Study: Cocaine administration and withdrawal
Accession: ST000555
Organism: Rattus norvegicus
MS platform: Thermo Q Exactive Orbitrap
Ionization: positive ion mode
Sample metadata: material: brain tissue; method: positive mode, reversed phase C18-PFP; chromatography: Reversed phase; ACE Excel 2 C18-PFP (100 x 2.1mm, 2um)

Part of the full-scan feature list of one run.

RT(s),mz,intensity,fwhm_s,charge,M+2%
38,820.3,5.5e4,3,-,-
38,895.6,5.4e4,4,-,-
38,691.5,5.3e4,3,-,-
38,896.8,5.3e4,3,-,-
38,919.3,5.2e4,3,-,-
38,718.8,5.2e4,3,-,-
38,751.7,5.2e4,3,-,-
38,682.1,5.2e4,4,-,-
38,864.2,5.2e4,3,-,-
38,790.7,5.2e4,2,-,-
38,851.5,5.1e4,4,-,-
38,206.3,5.1e4,1,-,-
38,733.1,5.1e4,3,-,-
38,202.1,5.0e4,2,-,-
38,709.2,4.9e4,3,-,-
38,507.0,4.9e4,2,-,-
38,990.4,4.9e4,3,-,-
38,934.8,4.7e4,4,1,-
38,591.2,4.7e4,4,-,-
38,942.4,4.7e4,2,-,-
38,698.0,4.6e4,5,-,-
38,860.3,4.6e4,4,-,-
38,918.2,4.6e4,3,-,-
38,522.9,4.5e4,3,-,-
38,684.7,4.5e4,6,-,-
38,808.2,4.5e4,3,-,-
38,625.7,4.4e4,3,-,-
38,879.0,4.4e4,3,-,-
38,921.8,4.4e4,3,-,-
38,723.9,4.3e4,3,-,-
38,537.9,4.3e4,4,-,-
38,775.6,4.2e4,4,-,-
38,557.7,4.2e4,4,-,-
38,989.3,4.2e4,4,-,-
38,716.1,4.2e4,3,-,-
38,669.1,4.2e4,3,-,-
38,784.2,4.2e4,3,-,-
38,732.2,4.2e4,2,-,-
38,892.6,4.1e4,4,1,-
38,785.7,4.1e4,7,-,-
